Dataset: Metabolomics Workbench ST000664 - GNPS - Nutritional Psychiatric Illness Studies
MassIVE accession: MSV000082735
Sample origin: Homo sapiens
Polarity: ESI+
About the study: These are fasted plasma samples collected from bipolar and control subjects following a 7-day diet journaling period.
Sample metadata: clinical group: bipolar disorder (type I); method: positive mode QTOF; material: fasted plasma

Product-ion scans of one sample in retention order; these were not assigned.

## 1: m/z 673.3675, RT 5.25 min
- (59.0633,21)
- (184.0684,100)
- (184.0796,15)
- (195.0373,50)
- (508.9858,24)
- (638.4976,27)
- (673.3591,70)

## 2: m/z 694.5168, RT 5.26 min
- (236.2356,1)
- (252.2326,3)
- (280.2565,2)
- (280.2666,1)
- (346.0035,2)
- (448.7784,5)
- (458.4243,6)
- (474.4662,8)
- (492.4769,12)
- (579.5337,41)
- (628.4026,3)
- (654.4127,7)
- (664.9768,8)
- (677.4291,4)
- (677.4587,2)
- (694.5173,100)

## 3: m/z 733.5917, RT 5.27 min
- (184.0732,48)
- (657.5383,5)
- (675.5402,100)
- (731.2437,3)
- (733.5842,34)

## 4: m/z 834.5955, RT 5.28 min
- (236.2360,16)
- (264.2687,8)
- (474.4656,13)
- (492.4751,85)
- (510.4869,16)
- (654.5284,3)
- (774.5191,7)
- (816.5768,99)
- (834.5870,100)

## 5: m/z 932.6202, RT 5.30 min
- (184.0773,4)
- (203.1090,3)
- (259.1683,100)
- (637.4069,9)
- (785.4684,4)
- (803.4694,25)
- (841.5146,26)
- (849.2736,3)
- (859.5286,27)
- (859.5742,5)
- (872.5448,10)
- (873.4894,7)
- (897.5736,39)
- (897.6371,3)
- (915.5932,72)
- (915.6479,5)
- (932.6140,54)

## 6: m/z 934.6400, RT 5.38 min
- (415.1741,7)
- (471.2365,8)
- (527.2983,15)
- (563.2241,4)
- (581.2360,8)
- (583.3605,3)
- (619.2856,5)
- (637.2979,13)
- (639.4236,4)
- (675.3502,7)
- (693.3605,18)
- (731.4119,13)
- (749.4235,28)
- (787.4760,3)
- (805.4832,9)
- (843.5347,2)
- (861.5482,3)
- (934.6367,100)

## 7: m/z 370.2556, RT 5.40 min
- (86.0990,2)
- (118.9202,4)
- (136.9321,2)
- (162.9472,30)
- (166.0640,2)
- (180.9553,5)
- (184.0724,3)
- (206.1891,1)
- (222.0172,5)
- (239.1368,2)
- (240.0328,4)
- (262.2495,12)
- (264.2675,1)
- (266.1384,1)
- (352.7368,1)
- (353.3407,1)
- (361.2513,26)
- (370.2563,100)

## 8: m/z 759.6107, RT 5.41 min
- (184.0735,37)
- (701.5569,100)

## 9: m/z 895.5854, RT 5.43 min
- (184.0733,21)
- (701.5560,100)
- (895.5852,19)

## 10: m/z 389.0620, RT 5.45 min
- (116.9681,29)
- (134.9780,4)
- (195.0362,100)
- (371.0554,19)
- (389.0664,6)

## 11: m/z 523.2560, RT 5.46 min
- (107.0498,9)
- (117.0784,2)
- (131.0519,3)
- (131.0840,3)
- (141.0702,3)
- (144.0586,3)
- (147.0804,3)
- (147.1207,2)
- (159.0200,6)
- (159.0795,35)
- (195.0360,4)
- (215.0826,11)
- (253.1228,7)
- (405.3242,2)
- (464.3365,4)
- (505.4301,2)
- (506.3887,3)
- (523.2598,100)

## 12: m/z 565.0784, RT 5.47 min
- (116.9676,4)
- (195.0364,27)
- (268.9508,4)
- (310.9971,7)
- (329.0075,14)
- (353.0418,4)
- (371.0548,100)
- (565.0826,9)

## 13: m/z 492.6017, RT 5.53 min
- (59.0635,11)
- (60.0653,7)
- (251.0500,17)
- (307.1068,41)
- (363.1641,64)
- (363.1788,41)
- (379.1725,33)
- (419.2355,99)
- (475.2830,39)
- (475.3026,100)

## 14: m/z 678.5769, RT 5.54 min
- (184.0736,100)
- (185.0772,13)

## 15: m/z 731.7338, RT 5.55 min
- (111.0897,5)
- (114.0975,4)
- (184.0734,44)
- (186.0785,9)
- (331.3378,4)
- (349.3547,10)
- (366.3735,100)
- (655.5336,4)
- (713.5252,11)
- (714.5495,10)
- (731.7384,55)

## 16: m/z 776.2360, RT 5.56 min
- (147.0684,2)
- (184.0735,12)
- (223.0641,6)
- (266.9964,5)
- (281.0522,17)
- (297.0827,6)
- (341.0190,14)
- (355.0696,41)
- (371.1013,38)
- (389.1097,3)
- (429.0882,17)
- (445.1212,21)
- (503.1076,15)
- (519.1377,4)
- (593.4481,2)
- (717.4352,2)
- (741.1944,16)
- (776.2291,100)

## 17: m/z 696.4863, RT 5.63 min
- (119.0855,11)
- (133.0655,5)
- (411.3086,3)
- (545.3897,4)
- (581.5272,4)
- (637.4944,4)
- (661.4521,4)
- (679.4550,100)
- (696.4827,51)

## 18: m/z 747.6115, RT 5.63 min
- (184.0723,52)
- (687.3425,3)
- (689.5576,100)
- (729.5943,3)

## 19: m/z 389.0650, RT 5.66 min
- (116.9686,31)
- (134.9783,4)
- (195.0361,100)
- (371.0552,22)
- (389.0669,8)

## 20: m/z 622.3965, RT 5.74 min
- (184.0721,1)
- (195.0334,1)
- (221.1083,1)
- (223.0560,1)
- (253.0793,11)
- (279.0939,3)
- (396.3459,2)
- (439.4207,1)
- (453.1165,1)
- (510.1755,1)
- (566.2484,2)
- (622.4005,100)

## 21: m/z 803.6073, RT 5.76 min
- (59.0638,2)
- (146.9812,2)
- (184.0732,35)
- (195.0319,4)
- (219.1739,22)
- (220.1759,16)
- (221.1819,4)
- (253.0908,16)
- (598.4941,6)
- (609.3765,18)
- (619.4730,4)
- (620.4669,26)
- (743.4669,2)
- (744.4618,32)
- (786.5177,9)
- (801.0151,2)
- (803.6012,100)

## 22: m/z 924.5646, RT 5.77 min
- (184.0734,12)
- (730.5338,100)
- (924.5566,22)

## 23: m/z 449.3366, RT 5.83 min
- (59.0630,100)
- (60.0653,5)
- (195.0369,16)
- (196.0364,21)
- (253.0852,23)
- (314.2858,13)
- (373.0637,6)
- (391.0669,3)
- (449.3384,64)

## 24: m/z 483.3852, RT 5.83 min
- (87.0232,1)
- (99.0281,3)
- (117.0369,23)
- (125.0776,1)
- (135.0457,1)
- (177.1115,1)
- (199.1142,7)
- (283.1699,1)
- (283.1863,2)
- (284.1812,3)
- (409.3546,13)
- (427.3579,5)
- (483.3882,100)

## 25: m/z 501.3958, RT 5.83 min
- (117.0362,27)
- (199.1096,4)
- (217.1289,5)
- (341.3070,39)
- (409.3442,11)
- (427.3683,3)
- (483.3874,100)
- (501.3893,19)

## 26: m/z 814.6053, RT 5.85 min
- (184.0732,12)
- (756.5521,100)
- (814.6019,21)

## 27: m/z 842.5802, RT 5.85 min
- (59.0635,3)
- (184.0706,8)
- (195.0430,1)
- (565.5222,6)
- (648.4118,24)
- (648.4377,12)
- (667.5006,5)
- (725.5403,2)
- (783.4226,5)
- (784.5750,23)
- (784.6182,1)
- (825.4691,3)
- (842.5791,100)

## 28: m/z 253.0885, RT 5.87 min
- (59.0630,42)
- (116.9683,68)
- (134.9781,4)
- (195.0359,100)
- (253.0888,13)

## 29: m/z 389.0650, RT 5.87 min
- (116.9679,26)
- (134.9784,4)
- (195.0363,100)
- (371.0544,19)
- (389.0642,7)

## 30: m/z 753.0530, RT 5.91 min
- (184.0727,45)
- (542.4853,25)
- (619.4688,27)
- (666.4857,44)
- (703.5779,88)
- (725.5515,100)
- (726.5627,16)
- (743.4614,19)
- (743.4998,4)
- (753.0508,23)

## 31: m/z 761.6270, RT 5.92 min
- (184.0738,31)
- (703.5732,100)
- (761.6243,12)

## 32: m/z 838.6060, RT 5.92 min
- (184.0735,13)
- (780.5494,100)
- (838.6033,13)

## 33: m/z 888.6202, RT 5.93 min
- (184.0735,10)
- (628.5354,14)
- (830.5649,100)
- (888.6199,19)

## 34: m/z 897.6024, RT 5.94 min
- (184.0735,20)
- (703.5729,100)
- (897.5988,18)

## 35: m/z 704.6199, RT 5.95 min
- (86.0982,3)
- (125.0004,7)
- (184.0734,100)
- (185.0763,45)
- (686.5657,11)
- (702.3137,6)

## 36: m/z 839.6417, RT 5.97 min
- (184.0738,12)
- (780.5516,8)
- (781.5553,100)

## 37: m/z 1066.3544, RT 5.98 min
- (184.0739,21)
- (542.4962,5)
- (666.4810,12)
- (667.4823,4)
- (703.5742,100)
- (704.5786,43)
- (725.5539,74)
- (726.5520,36)
- (780.5574,6)
- (1066.3420,34)

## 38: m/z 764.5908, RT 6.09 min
- (184.0735,19)
- (623.5024,23)
- (706.5374,100)

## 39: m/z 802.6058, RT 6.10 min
- (184.0734,15)
- (619.4679,18)
- (743.4603,18)
- (744.5528,100)

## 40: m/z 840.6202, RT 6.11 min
- (184.0735,12)
- (782.5677,100)
- (840.6187,18)

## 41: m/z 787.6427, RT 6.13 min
- (184.0730,26)
- (729.5884,100)

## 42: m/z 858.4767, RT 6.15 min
- (119.0852,8)
- (184.0735,25)
- (185.0737,3)
- (186.0785,2)
- (413.2199,9)
- (415.2139,4)
- (427.2516,45)
- (539.2786,6)
- (573.3050,59)
- (673.4752,5)
- (707.3783,74)
- (713.4976,12)
- (800.5755,4)
- (841.4506,32)
- (858.4794,100)

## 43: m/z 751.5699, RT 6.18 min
- (184.0729,1)
- (478.3261,1)
- (568.5065,15)
- (692.4953,21)
- (732.5490,1)
- (751.5649,100)

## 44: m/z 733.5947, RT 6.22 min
- (124.9995,5)
- (184.0729,100)
- (185.0758,33)
- (731.1987,7)

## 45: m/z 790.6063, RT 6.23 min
- (184.0731,17)
- (732.5503,100)
- (790.5986,20)

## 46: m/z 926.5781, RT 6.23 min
- (184.0732,10)
- (732.5500,100)
- (926.5768,25)

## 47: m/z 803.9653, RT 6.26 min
- (184.0735,49)
- (185.0771,5)
- (621.4847,8)
- (745.4682,8)
- (782.5673,88)
- (783.5709,100)
- (784.5731,30)

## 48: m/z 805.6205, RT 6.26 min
- (146.9807,4)
- (184.0729,78)
- (600.5103,6)
- (621.4872,24)
- (622.4886,100)
- (645.4845,9)
- (745.4750,15)
- (746.4785,95)
- (769.4755,6)
- (782.5648,52)
- (783.5718,7)
- (785.5867,4)

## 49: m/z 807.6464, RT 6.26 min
- (86.0980,3)
- (125.0001,8)
- (184.0734,100)
- (185.0762,41)
- (804.9756,16)

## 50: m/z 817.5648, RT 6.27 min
- (184.0729,17)
- (758.5626,7)
- (759.5694,100)
- (806.5613,9)

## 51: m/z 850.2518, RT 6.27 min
- (184.0711,7)
- (223.0660,4)
- (266.9983,9)
- (281.0518,12)
- (297.0851,4)
- (341.0176,14)
- (355.0685,58)
- (371.1002,32)
- (429.0875,18)
- (445.1231,28)
- (503.1132,7)
- (519.1451,6)
- (577.1219,3)
- (792.5803,4)
- (802.0731,3)
- (806.5359,3)
- (815.2128,23)
- (850.2476,100)

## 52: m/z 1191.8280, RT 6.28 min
- (184.0730,10)
- (758.5659,6)
- (759.5703,7)
- (760.5684,4)
- (782.5671,76)
- (783.5696,100)
- (784.5726,45)
- (785.5735,9)
- (806.5686,6)
- (807.5660,8)
- (808.5746,6)

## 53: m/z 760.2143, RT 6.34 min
- (125.0001,6)
- (184.0733,100)
- (185.0765,39)
- (186.0779,12)
- (758.1300,4)

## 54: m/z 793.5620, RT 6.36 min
- (184.0728,100)
- (185.0775,13)
- (608.5639,4)
- (621.4810,4)
- (758.5647,37)
- (759.5674,61)
- (760.5717,51)
- (761.5769,15)
- (780.5519,9)
- (781.5442,3)
- (782.5661,27)
- (783.5665,7)
- (784.5758,5)
- (786.5925,3)

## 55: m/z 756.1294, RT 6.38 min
- (184.0731,100)
- (185.0770,6)
- (734.5560,3)

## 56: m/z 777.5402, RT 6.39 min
- (184.0730,3)
- (478.2588,1)
- (478.3261,11)
- (479.3315,1)
- (490.2931,1)
- (502.3271,16)
- (503.3286,1)
- (575.5013,6)
- (637.4258,1)
- (649.4184,5)
- (649.9282,1)
- (664.2833,1)
- (737.4332,3)
- (758.5701,7)
- (759.5599,1)
- (760.5762,1)
- (775.0426,1)
- (777.5409,100)

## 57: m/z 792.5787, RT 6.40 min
- (184.0730,52)
- (185.0754,2)
- (607.5533,7)
- (758.5646,71)
- (759.5698,58)
- (760.5682,3)
- (782.5603,2)
- (783.5707,5)
- (784.5750,5)
- (792.5844,100)

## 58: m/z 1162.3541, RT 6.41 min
- (184.0726,11)
- (758.5641,100)
- (759.5687,15)
- (760.5722,4)
- (782.5637,15)
- (783.5673,12)
- (784.5707,6)
- (808.5783,47)

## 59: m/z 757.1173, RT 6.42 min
- (184.0732,100)
- (185.0776,9)
- (733.5533,5)

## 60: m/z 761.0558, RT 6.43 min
- (124.9998,4)
- (184.0733,100)
- (185.0765,33)
- (186.0777,16)

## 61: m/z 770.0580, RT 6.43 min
- (184.0726,38)
- (575.5032,3)
- (579.5339,13)
- (580.5350,100)
- (581.5376,37)
- (597.4847,9)
- (598.4854,7)
- (721.4707,13)
- (722.4813,9)
- (752.5463,5)
- (758.5634,79)
- (759.5679,65)
- (760.5685,5)
- (770.0575,11)

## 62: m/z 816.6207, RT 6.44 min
- (184.0734,15)
- (758.5652,100)
- (816.6172,14)

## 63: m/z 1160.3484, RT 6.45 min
- (184.0732,14)
- (597.4861,8)
- (718.5857,4)
- (721.4691,9)
- (722.4783,3)
- (745.4700,8)
- (746.5688,7)
- (754.5217,3)
- (758.5647,86)
- (759.5718,10)
- (770.5620,6)
- (780.5501,100)
- (781.5552,25)
- (782.5633,45)
- (784.5786,5)
- (804.5493,44)
- (1160.3353,59)

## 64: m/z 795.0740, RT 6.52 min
- (184.0726,57)
- (185.0792,10)
- (579.5343,100)
- (722.4763,9)
- (747.4929,10)
- (758.5707,29)
- (759.5682,28)
- (772.4871,10)
- (778.5585,19)
- (780.5402,28)
- (781.5599,23)
- (782.5601,25)
- (783.5741,21)
- (784.5865,53)
- (785.5941,59)
- (786.5932,50)
- (787.5894,39)
- (788.5889,11)

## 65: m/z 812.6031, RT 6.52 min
- (184.0728,13)
- (185.0753,3)
- (186.0769,3)
- (341.3083,3)
- (627.5332,26)
- (753.4805,2)
- (754.5677,1)
- (784.5837,1)
- (808.5800,1)
- (809.9492,1)
- (812.6000,100)

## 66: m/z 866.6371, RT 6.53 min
- (184.0737,11)
- (808.5830,100)
- (866.6358,15)

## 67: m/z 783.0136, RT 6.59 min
- (184.0738,100)
- (185.0770,4)
- (758.5741,4)
- (759.5690,3)
- (780.5462,5)

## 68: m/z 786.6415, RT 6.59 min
- (125.0009,6)
- (184.0741,100)
- (185.0773,53)
- (186.0788,24)
- (784.0628,11)

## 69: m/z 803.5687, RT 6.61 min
- (184.0738,9)
- (185.0749,1)
- (478.3313,7)
- (502.3219,1)
- (502.3429,1)
- (504.3343,2)
- (504.3565,2)
- (528.3450,12)
- (601.5170,3)
- (650.4411,1)
- (675.4394,6)
- (745.6015,1)
- (763.4595,3)
- (782.5692,6)
- (784.5822,11)
- (785.5853,2)
- (786.5790,3)
- (803.5572,100)

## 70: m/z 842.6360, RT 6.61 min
- (184.0742,12)
- (784.5815,100)
- (842.6352,13)

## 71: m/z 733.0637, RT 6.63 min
- (124.9997,4)
- (184.0734,100)
- (185.0762,19)

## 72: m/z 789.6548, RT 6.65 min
- (184.0729,26)
- (730.4818,10)
- (731.6027,100)

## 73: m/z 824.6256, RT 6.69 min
- (184.0735,17)
- (766.5713,100)

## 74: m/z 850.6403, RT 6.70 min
- (184.0736,12)
- (792.5858,100)
- (850.6375,16)
